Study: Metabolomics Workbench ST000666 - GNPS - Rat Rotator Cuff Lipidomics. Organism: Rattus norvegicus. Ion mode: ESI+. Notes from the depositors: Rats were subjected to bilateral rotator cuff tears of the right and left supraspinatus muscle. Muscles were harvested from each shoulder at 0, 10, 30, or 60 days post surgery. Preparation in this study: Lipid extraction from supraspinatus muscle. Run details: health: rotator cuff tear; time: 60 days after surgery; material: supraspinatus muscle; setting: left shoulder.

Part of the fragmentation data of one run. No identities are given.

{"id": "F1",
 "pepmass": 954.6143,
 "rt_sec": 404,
 "Mz": [184.0734, 760.5837, 818.6068, 954.6120],
 "RelativeIntensity": [12, 100, 11, 17]}

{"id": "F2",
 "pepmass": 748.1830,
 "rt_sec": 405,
 "Mz": [184.0732, 364.2611, 385.2732, 551.4995, 589.5171, 607.5035, 692.5245, 730.5392],
 "RelativeIntensity": [20, 7, 20, 5, 100, 3, 3, 90]}

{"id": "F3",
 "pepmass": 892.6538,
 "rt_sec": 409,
 "Mz": [184.0739, 673.5117, 797.5237, 834.6003, 856.5768, 858.5795, 892.6422],
 "RelativeIntensity": [7, 2, 2, 100, 18, 18, 6]}

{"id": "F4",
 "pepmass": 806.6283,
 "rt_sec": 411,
 "Mz": [184.0734, 502.3269, 506.3576, 524.3791, 651.5306, 657.5440, 748.5712, 786.5997, 798.5995],
 "RelativeIntensity": [82, 2, 2, 2, 10, 4, 2, 56, 100]}

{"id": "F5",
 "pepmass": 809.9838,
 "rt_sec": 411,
 "Mz": [184.0736, 604.5322, 626.5171, 651.5356, 665.5420, 750.5092, 786.5980, 798.5381, 798.5971, 806.5916],
 "RelativeIntensity": [76, 3, 7, 8, 2, 10, 23, 2, 41, 100]}

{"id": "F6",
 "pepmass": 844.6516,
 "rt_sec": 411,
 "Mz": [184.0735, 649.5164, 773.5036, 786.5989, 806.5869, 809.5837, 809.6513, 810.5989, 832.5816, 844.6528],
 "RelativeIntensity": [14, 6, 6, 100, 3, 11, 3, 4, 27, 14]}

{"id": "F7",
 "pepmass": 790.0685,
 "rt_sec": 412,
 "Mz": [184.0730, 185.0757, 186.0769, 187.0800, 378.2766, 385.2744, 621.5225, 651.5357, 762.5536, 787.1136],
 "RelativeIntensity": [100, 38, 27, 4, 11, 29, 7, 6, 61, 5]}

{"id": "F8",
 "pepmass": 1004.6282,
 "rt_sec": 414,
 "Mz": [184.0730, 651.5363, 678.5547, 679.5533, 810.5994, 814.5461, 814.6234, 820.5927, 1004.6259],
 "RelativeIntensity": [14, 2, 5, 30, 100, 3, 11, 52, 26]}

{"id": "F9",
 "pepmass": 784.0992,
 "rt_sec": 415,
 "Mz": [184.0729, 185.0758, 280.2993, 293.2834, 361.2733, 378.2769, 484.2807, 597.5211, 720.5307, 738.5414],
 "RelativeIntensity": [14, 2, 3, 2, 36, 21, 2, 12, 2, 100]}

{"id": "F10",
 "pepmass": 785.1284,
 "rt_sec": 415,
 "Mz": [184.0730, 185.0756, 280.2992, 361.2741, 378.2768, 597.5249, 642.5676, 738.4832, 738.5459, 783.5793],
 "RelativeIntensity": [91, 6, 2, 16, 13, 14, 2, 2, 92, 100]}

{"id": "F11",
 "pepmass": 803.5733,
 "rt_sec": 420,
 "Mz": [203.1794, 330.2795, 341.3059, 395.3173, 604.5357, 627.5341, 745.5858],
 "RelativeIntensity": [3, 3, 32, 3, 6, 100, 14]}

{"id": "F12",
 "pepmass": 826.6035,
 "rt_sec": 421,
 "Mz": [184.0733, 185.0758, 341.3043, 627.5326, 651.5334, 665.5480, 763.4589, 768.5526, 806.5687, 826.6151],
 "RelativeIntensity": [12, 2, 2, 26, 2, 30, 1, 23, 46, 100]}

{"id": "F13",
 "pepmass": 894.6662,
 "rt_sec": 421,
 "Mz": [184.0728, 627.5327, 665.5498, 768.5532, 806.5653, 825.6147, 826.6157, 836.6133, 894.6642],
 "RelativeIntensity": [16, 31, 6, 23, 8, 3, 100, 82, 17]}

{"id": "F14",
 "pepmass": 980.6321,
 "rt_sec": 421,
 "Mz": [184.0732, 786.5988, 826.6129, 836.6136, 894.6663, 980.6262],
 "RelativeIntensity": [11, 100, 10, 26, 4, 32]}

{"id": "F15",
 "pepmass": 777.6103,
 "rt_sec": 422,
 "Mz": [184.0736, 385.2737, 386.2771, 387.2890, 388.2904, 392.2925, 393.2956, 508.2806, 509.2815, 628.5364, 629.5457, 630.5513, 636.5402, 719.5753, 720.5871, 759.5515, 771.5709, 775.0938],
 "RelativeIntensity": [12, 69, 82, 4, 5, 39, 31, 4, 6, 8, 13, 100, 40, 8, 22, 5, 76, 4]}

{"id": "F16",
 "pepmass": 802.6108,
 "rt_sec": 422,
 "Mz": [184.0732, 185.0767, 385.2749, 386.2769, 392.2915, 393.2945, 413.3044, 603.5330, 630.5519, 636.5424, 719.5745, 744.5853, 771.5712, 777.5627, 802.6129],
 "RelativeIntensity": [17, 2, 17, 21, 9, 6, 2, 21, 4, 8, 2, 68, 2, 78, 100]}

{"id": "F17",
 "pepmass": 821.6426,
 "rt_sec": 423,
 "Mz": [184.0733, 185.0770, 186.0791, 385.2714, 386.2758, 603.5319, 636.5330, 679.5623, 680.5668, 744.5825, 763.5968, 777.5625, 802.6121],
 "RelativeIntensity": [42, 8, 4, 3, 3, 27, 2, 4, 67, 80, 5, 32, 100]}

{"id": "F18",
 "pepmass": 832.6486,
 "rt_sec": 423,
 "Mz": [184.0736, 603.5323, 649.5110, 680.5663, 744.5831, 773.5048, 774.5983, 789.4731, 802.6151, 820.6122, 821.6135],
 "RelativeIntensity": [20, 2, 17, 21, 4, 17, 100, 3, 5, 2, 72]}

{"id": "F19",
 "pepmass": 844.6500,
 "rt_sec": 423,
 "Mz": [184.0738, 774.5972, 786.5984, 832.5817, 844.6471],
 "RelativeIntensity": [13, 7, 100, 10, 24]}

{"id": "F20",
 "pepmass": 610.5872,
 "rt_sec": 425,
 "Mz": [59.0641, 252.2691, 264.2691, 282.2797, 516.5085, 534.5217, 552.5327, 575.4875, 610.5837],
 "RelativeIntensity": [32, 10, 95, 12, 5, 37, 3, 2, 100]}

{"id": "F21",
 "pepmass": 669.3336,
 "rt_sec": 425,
 "Mz": [264.2675, 282.2785, 312.2613, 516.5072, 534.5228, 575.4923, 610.5844, 669.3267],
 "RelativeIntensity": [22, 4, 2, 3, 18, 3, 100, 11]}

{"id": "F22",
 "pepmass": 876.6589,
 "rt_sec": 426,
 "Mz": [184.0732, 816.5088, 818.6031, 824.6119, 848.6113, 876.6514],
 "RelativeIntensity": [13, 4, 20, 27, 100, 5]}

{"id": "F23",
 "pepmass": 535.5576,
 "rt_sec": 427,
 "Mz": [195.0355, 252.2689, 253.2723, 264.2687, 265.2720, 282.2790, 283.2821, 505.5156, 512.3132, 517.5156],
 "RelativeIntensity": [9, 9, 8, 87, 100, 13, 13, 7, 2, 24]}

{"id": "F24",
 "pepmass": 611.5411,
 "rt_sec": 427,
 "Mz": [59.0640, 60.0665, 263.2382, 264.2697, 265.2732, 279.2635, 282.2869, 311.2587, 337.2740, 339.2874, 517.5179, 535.5263, 553.5396, 573.4861, 574.5143, 591.4940, 608.5240, 611.5388],
 "RelativeIntensity": [66, 4, 3, 6, 6, 3, 3, 41, 44, 4, 5, 46, 4, 69, 100, 14, 43, 16]}

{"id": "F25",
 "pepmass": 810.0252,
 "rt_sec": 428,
 "Mz": [184.0734, 757.5038, 800.5391, 800.6149],
 "RelativeIntensity": [31, 3, 4, 100]}

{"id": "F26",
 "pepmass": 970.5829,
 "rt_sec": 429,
 "Mz": [184.0737, 195.0359, 385.2737, 392.2908, 776.5561, 812.6149, 970.5868],
 "RelativeIntensity": [64, 3, 4, 2, 15, 100, 15]}

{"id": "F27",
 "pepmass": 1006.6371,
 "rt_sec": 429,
 "Mz": [184.0726, 195.0358, 385.2748, 392.2906, 635.5356, 776.5543, 812.6131, 970.5864, 1006.6400],
 "RelativeIntensity": [12, 3, 7, 4, 3, 24, 100, 16, 16]}

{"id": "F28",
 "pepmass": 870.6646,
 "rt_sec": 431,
 "Mz": [184.0723, 657.5188, 755.4954, 798.5389, 812.6125, 870.6669],
 "RelativeIntensity": [11, 4, 8, 35, 100, 19]}

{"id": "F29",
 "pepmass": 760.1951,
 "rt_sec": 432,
 "Mz": [184.0726, 265.2538, 292.2987, 337.2726, 339.2890, 390.2749, 462.2969, 587.5380, 618.5533, 710.5463, 728.5570, 741.6273],
 "RelativeIntensity": [100, 2, 5, 2, 77, 34, 3, 19, 3, 4, 82, 3]}

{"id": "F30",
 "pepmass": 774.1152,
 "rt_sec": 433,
 "Mz": [184.0724, 185.0752, 339.2864, 618.5512, 632.5552, 728.5574, 731.4973, 759.6343, 760.5853, 760.6348, 762.5989],
 "RelativeIntensity": [48, 4, 3, 3, 3, 11, 6, 100, 27, 6, 4]}

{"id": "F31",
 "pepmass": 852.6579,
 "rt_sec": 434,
 "Mz": [184.0726, 653.5461, 792.5117, 794.6013],
 "RelativeIntensity": [19, 43, 4, 100]}

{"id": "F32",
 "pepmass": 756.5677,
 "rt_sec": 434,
 "Mz": [184.0730, 263.2373, 335.2586, 337.2742, 339.2927, 361.2759, 362.2769, 363.2816, 364.2819, 365.2863, 393.2947, 394.2970, 395.3016, 599.4999, 615.5554, 617.5095, 634.5400, 756.5687],
 "RelativeIntensity": [3, 3, 2, 76, 4, 3, 7, 10, 7, 3, 5, 7, 4, 67, 6, 57, 40, 100]}

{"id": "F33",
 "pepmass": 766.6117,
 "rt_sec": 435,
 "Mz": [184.0739, 185.0761, 186.0780, 378.2766, 389.3046, 611.5399, 625.5493, 762.6014],
 "RelativeIntensity": [100, 5, 5, 11, 26, 3, 10, 86]}

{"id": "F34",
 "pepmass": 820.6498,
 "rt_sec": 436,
 "Mz": [184.0740, 762.6002, 788.6171],
 "RelativeIntensity": [28, 100, 14]}

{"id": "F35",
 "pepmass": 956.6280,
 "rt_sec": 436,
 "Mz": [184.0737, 762.5995, 820.6239, 956.6273],
 "RelativeIntensity": [14, 100, 21, 17]}

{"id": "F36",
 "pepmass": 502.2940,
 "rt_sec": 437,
 "Mz": [81.0719, 105.0733, 157.0989, 173.1410, 269.2377, 287.2387, 361.2718, 361.2949, 441.2363, 441.9908, 484.2792, 484.3180, 502.2944],
 "RelativeIntensity": [2, 2, 3, 3, 7, 5, 28, 5, 5, 2, 100, 11, 21]}

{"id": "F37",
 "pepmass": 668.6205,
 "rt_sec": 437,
 "Mz": [261.2198, 283.2627, 307.3008, 311.2918, 339.2862, 361.2723, 484.2755, 543.4894, 558.1607, 579.5318, 599.5000, 611.5391, 617.1793, 617.5129, 668.6164],
 "RelativeIntensity": [3, 10, 6, 10, 2, 3, 5, 3, 5, 92, 14, 49, 8, 100, 60]}

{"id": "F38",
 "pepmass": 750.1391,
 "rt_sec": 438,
 "Mz": [579.5338, 580.5361, 581.5380, 582.5455, 720.5554, 723.5626],
 "RelativeIntensity": [100, 5, 3, 18, 12, 10]}

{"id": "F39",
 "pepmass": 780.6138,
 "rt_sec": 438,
 "Mz": [294.3148, 307.3002, 361.2731, 387.2885, 388.2924, 389.2951, 392.2917, 393.2947, 394.2979, 511.2982, 512.3017, 611.5348, 637.5540, 638.5543, 639.5624, 752.5579, 762.5696, 778.1103],
 "RelativeIntensity": [14, 7, 76, 53, 100, 64, 77, 42, 24, 6, 6, 23, 5, 7, 72, 76, 6, 4]}

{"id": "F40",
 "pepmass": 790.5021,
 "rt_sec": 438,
 "Mz": [184.0727, 185.0756, 186.0769, 385.2738, 387.2894, 388.2932, 389.2971, 393.2955, 406.3080, 639.5618, 649.5540, 780.5815, 788.1204, 790.4938],
 "RelativeIntensity": [100, 31, 12, 31, 5, 8, 5, 3, 16, 7, 9, 30, 9, 3]}

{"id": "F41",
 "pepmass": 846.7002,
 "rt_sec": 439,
 "Mz": [184.0727, 788.6140, 811.6636],
 "RelativeIntensity": [14, 100, 5]}

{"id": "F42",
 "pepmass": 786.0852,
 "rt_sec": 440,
 "Mz": [184.0736, 264.2698, 613.5706, 738.5854, 767.6384, 783.1745],
 "RelativeIntensity": [100, 2, 9, 64, 2, 2]}

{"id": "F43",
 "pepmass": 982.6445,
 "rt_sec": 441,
 "Mz": [184.0734, 788.6157, 838.6307, 886.5826, 896.6884, 982.6442],
 "RelativeIntensity": [9, 100, 14, 3, 2, 35]}

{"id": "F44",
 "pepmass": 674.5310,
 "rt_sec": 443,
 "Mz": [377.2675, 379.2812, 548.5349, 597.4818, 616.1725, 624.6030, 655.5637, 657.5115, 674.5308],
 "RelativeIntensity": [4, 6, 5, 3, 9, 52, 100, 4, 28]}

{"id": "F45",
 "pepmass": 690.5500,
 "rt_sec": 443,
 "Mz": [299.2571, 313.2736, 377.2680, 378.2758, 379.2822, 392.2904, 549.5197, 557.1678, 597.4847, 614.1782, 616.1760, 624.6002, 655.5637, 657.5056, 674.2309, 674.4048, 674.5367, 690.5407],
 "RelativeIntensity": [9, 16, 12, 9, 15, 4, 5, 3, 17, 7, 28, 55, 100, 8, 4, 4, 66, 39]}

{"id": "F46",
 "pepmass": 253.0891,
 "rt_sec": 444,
 "Mz": [59.0643, 116.9690, 134.9789, 152.9891, 195.0365, 253.0893],
 "RelativeIntensity": [38, 33, 3, 2, 100, 7]}

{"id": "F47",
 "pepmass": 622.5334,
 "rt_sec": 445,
 "Mz": [195.0366, 253.0897, 325.2745, 337.2733, 587.5042, 605.5098, 605.5306, 622.5398],
 "RelativeIntensity": [100, 11, 11, 14, 20, 7, 3, 15]}

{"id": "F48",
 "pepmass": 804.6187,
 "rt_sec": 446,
 "Mz": [184.0737, 387.2890, 413.3046, 605.5497, 621.4818, 663.5683, 745.4775, 746.5714, 804.6151],
 "RelativeIntensity": [4, 2, 3, 95, 4, 3, 4, 54, 100]}

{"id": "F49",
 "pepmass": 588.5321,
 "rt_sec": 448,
 "Mz": [264.2700, 265.2714, 285.2414, 311.2565, 313.2737, 339.2902, 549.4856, 549.5415, 567.4915, 584.5244, 588.5316],
 "RelativeIntensity": [2, 2, 5, 30, 34, 5, 100, 12, 3, 20, 72]}

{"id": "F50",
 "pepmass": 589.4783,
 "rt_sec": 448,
 "Mz": [201.0441, 264.2690, 265.2738, 285.2484, 311.2570, 313.2748, 339.2930, 549.4851, 549.5427, 584.5235, 584.5700, 586.6698, 587.6348, 589.4764],
 "RelativeIntensity": [3, 2, 2, 4, 15, 21, 5, 87, 11, 16, 3, 2, 2, 100]}

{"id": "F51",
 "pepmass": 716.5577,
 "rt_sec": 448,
 "Mz": [311.2569, 312.2962, 313.2742, 325.2720, 339.2897, 378.2748, 392.2908, 549.4890, 549.5349, 575.5022, 575.5374, 584.5218, 588.5301, 589.4755, 589.5312, 641.5022, 641.6098, 716.5527],
 "RelativeIntensity": [6, 4, 12, 16, 25, 13, 6, 25, 3, 5, 8, 7, 47, 42, 39, 31, 11, 100]}

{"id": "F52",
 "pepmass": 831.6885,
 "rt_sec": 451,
 "Mz": [184.0733, 632.5623, 658.5812, 773.6079, 799.5977, 799.6658, 831.6874],
 "RelativeIntensity": [35, 3, 4, 3, 11, 100, 88]}

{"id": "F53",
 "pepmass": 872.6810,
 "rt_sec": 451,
 "Mz": [184.0728, 687.6232, 799.6686, 814.6315, 831.5662, 831.6859, 872.6738],
 "RelativeIntensity": [18, 20, 17, 100, 6, 47, 44]}

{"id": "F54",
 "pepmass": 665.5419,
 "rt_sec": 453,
 "Mz": [327.0776, 383.1401, 384.1432, 385.1456, 439.2024, 440.2055, 441.2082, 495.2646, 496.2681, 497.2707, 551.3268, 552.3294, 553.3331, 607.3896, 608.3924, 609.3955, 663.3560, 663.4495],
 "RelativeIntensity": [5, 10, 5, 3, 23, 15, 14, 40, 45, 58, 20, 32, 70, 8, 23, 100, 2, 2]}

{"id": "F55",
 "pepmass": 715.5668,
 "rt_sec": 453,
 "Mz": [343.1931, 440.2032, 440.2177, 441.2128, 495.2653, 496.2678, 497.2709, 552.3367, 553.3325, 608.3973, 609.3959, 655.4600, 665.4557, 665.5165, 665.6027, 689.4450, 689.5087, 689.5817],
 "RelativeIntensity": [6, 18, 7, 9, 8, 43, 53, 22, 54, 6, 49, 13, 78, 27, 9, 10, 100, 8]}

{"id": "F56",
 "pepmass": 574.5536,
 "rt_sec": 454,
 "Mz": [262.2510, 263.2391, 313.2745, 337.2737, 539.4914, 574.5508],
 "RelativeIntensity": [4, 2, 33, 100, 5, 12]}

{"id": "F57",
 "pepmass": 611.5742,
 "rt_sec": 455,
 "Mz": [263.2361, 264.2399, 313.2744, 314.2779, 337.2740, 338.2774, 575.5031, 576.5053, 593.5139, 594.5154],
 "RelativeIntensity": [4, 3, 36, 35, 29, 34, 23, 100, 3, 8]}

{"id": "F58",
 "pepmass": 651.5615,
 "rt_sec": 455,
 "Mz": [59.0637, 263.2370, 264.2415, 313.2740, 314.2776, 337.2740, 338.2767, 353.2684, 354.2721, 379.2853, 380.2865, 574.4867, 574.6851, 575.5020, 576.5059, 594.5188, 611.5416, 634.5110],
 "RelativeIntensity": [3, 3, 2, 31, 32, 26, 32, 5, 5, 8, 11, 8, 2, 6, 100, 5, 29, 2]}

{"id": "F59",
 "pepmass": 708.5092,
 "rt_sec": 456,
 "Mz": [257.2477, 294.3171, 307.3003, 313.2733, 392.2917, 439.1986, 495.2627, 551.3285, 563.5364, 575.5000, 607.3885, 663.4514, 685.4344, 686.5480, 704.5566, 708.5089],
 "RelativeIntensity": [2, 6, 2, 54, 24, 3, 14, 17, 9, 2, 25, 63, 2, 2, 50, 100]}

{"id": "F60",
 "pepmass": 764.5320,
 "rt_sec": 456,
 "Mz": [184.0731, 185.0755, 313.2729, 383.1403, 392.2914, 439.2046, 495.2658, 551.3256, 563.5333, 575.5013, 579.5289, 607.3901, 623.5009, 663.4540, 704.5543, 706.5631, 708.5083, 764.5209],
 "RelativeIntensity": [15, 4, 9, 2, 6, 10, 39, 47, 3, 3, 2, 53, 5, 100, 24, 3, 93, 11]}

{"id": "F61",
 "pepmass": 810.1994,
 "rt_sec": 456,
 "Mz": [184.0730, 616.1711, 661.5551, 742.5067, 759.5243, 764.5947, 802.5256, 802.6267, 810.2029],
 "RelativeIntensity": [17, 13, 3, 4, 12, 2, 3, 100, 14]}

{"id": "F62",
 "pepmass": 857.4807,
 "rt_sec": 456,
 "Mz": [116.9684, 195.0358, 616.1774, 759.5303, 802.6261, 810.2050, 810.5969, 857.4802],
 "RelativeIntensity": [2, 60, 6, 2, 17, 4, 3, 100]}

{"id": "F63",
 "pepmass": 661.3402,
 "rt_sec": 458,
 "Mz": [261.2238, 287.2371, 313.2714, 339.2881, 340.2920, 353.2715, 355.2847, 362.2750, 377.2681, 379.2827, 405.3003, 545.4577, 573.4869, 626.5214, 633.5038, 641.5098, 644.5292, 650.5320],
 "RelativeIntensity": [4, 3, 2, 11, 9, 7, 9, 3, 10, 10, 2, 4, 11, 4, 4, 100, 10, 52]}

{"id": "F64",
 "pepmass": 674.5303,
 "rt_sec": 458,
 "Mz": [287.2384, 313.2697, 339.2885, 340.2928, 353.2734, 355.2820, 377.2695, 379.2856, 573.4882, 601.5201, 616.1754, 626.5245, 633.5215, 641.5096, 644.5286, 650.5317, 661.5579, 674.5332],
 "RelativeIntensity": [4, 6, 16, 17, 6, 9, 9, 8, 9, 4, 6, 13, 5, 100, 22, 34, 28, 16]}

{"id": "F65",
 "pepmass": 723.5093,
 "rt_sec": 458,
 "Mz": [59.0641, 339.2919, 340.2926, 355.2852, 495.2654, 551.3276, 573.4833, 607.3920, 616.1740, 641.5096, 644.5328, 650.5346, 661.5612, 663.4527, 674.5372, 674.6420, 721.2261, 723.5131],
 "RelativeIntensity": [5, 1, 1, 1, 5, 6, 1, 11, 2, 11, 1, 4, 2, 46, 2, 2, 1, 100]}

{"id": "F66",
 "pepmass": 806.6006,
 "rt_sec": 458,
 "Mz": [184.0734, 389.3056, 417.3372, 418.3084, 605.5545, 665.5834, 723.5148, 726.5408, 746.5453, 746.6052, 748.6195],
 "RelativeIntensity": [33, 4, 3, 2, 5, 4, 6, 4, 2, 100, 13]}

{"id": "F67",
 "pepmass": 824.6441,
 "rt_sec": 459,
 "Mz": [184.0734, 389.3045, 417.3392, 418.3074, 605.5493, 623.5043, 641.5436, 665.5879, 683.5959, 723.5146, 746.6026, 747.4937, 748.6161, 765.5376, 766.5800, 806.5768, 822.0423, 824.6443],
 "RelativeIntensity": [11, 2, 2, 1, 1, 1, 1, 1, 1, 1, 19, 1, 6, 2, 1, 37, 1, 100]}

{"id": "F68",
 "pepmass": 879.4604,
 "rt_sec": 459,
 "Mz": [184.0735, 641.5494, 683.5946, 685.4323, 746.6063, 748.6197, 806.5799, 819.5424, 823.6548, 824.5599, 824.6469, 879.4642],
 "RelativeIntensity": [7, 3, 2, 9, 7, 3, 13, 4, 2, 8, 100, 10]}

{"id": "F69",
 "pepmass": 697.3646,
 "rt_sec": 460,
 "Mz": [313.2522, 323.3289, 339.2898, 387.2926, 496.2654, 552.3240, 552.3420, 608.3847, 608.4084, 651.5303, 664.4543, 664.5138, 664.6274, 669.5398, 686.4340, 686.5732, 691.5308, 697.3617],
 "RelativeIntensity": [7, 8, 19, 14, 8, 6, 4, 8, 3, 20, 35, 3, 20, 46, 26, 48, 100, 69]}

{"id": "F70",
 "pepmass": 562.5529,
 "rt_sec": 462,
 "Mz": [217.0173, 252.2682, 252.3012, 264.2722, 282.2805, 532.5515, 544.5403, 562.5511],
 "RelativeIntensity": [100, 7, 3, 37, 6, 3, 4, 69]}

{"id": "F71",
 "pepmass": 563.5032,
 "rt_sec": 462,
 "Mz": [217.0180, 250.2521, 252.2720, 264.2699, 264.3010, 265.2711, 278.2830, 282.2780, 310.3114, 532.5442, 544.5461, 563.5008],
 "RelativeIntensity": [70, 7, 15, 100, 3, 10, 3, 17, 3, 5, 13, 97]}

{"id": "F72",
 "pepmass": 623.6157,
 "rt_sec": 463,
 "Mz": [59.0624, 252.2676, 264.2684, 282.2807, 299.2538, 313.2752, 339.2919, 562.5552, 563.5024, 580.5366, 590.5820, 598.5278, 602.5210, 602.5804, 602.6038, 620.5337, 620.5984, 623.6209],
 "RelativeIntensity": [7, 13, 57, 11, 10, 13, 14, 40, 63, 20, 9, 10, 27, 17, 9, 42, 100, 17]}

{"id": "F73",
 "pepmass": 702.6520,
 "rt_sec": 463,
 "Mz": [252.2733, 264.2668, 299.2628, 313.2723, 325.2779, 339.2906, 562.5587, 563.5020, 580.5308, 590.5886, 598.5502, 602.5223, 602.5837, 620.5296, 620.5962, 623.4843, 623.5159, 623.6165],
 "RelativeIntensity": [11, 39, 11, 24, 10, 14, 26, 54, 24, 19, 18, 17, 32, 36, 100, 12, 10, 36]}

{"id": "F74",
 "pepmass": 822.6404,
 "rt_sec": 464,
 "Mz": [184.0734, 795.6711, 809.6517, 813.6835, 822.6387],
 "RelativeIntensity": [100, 6, 2, 50, 43]}
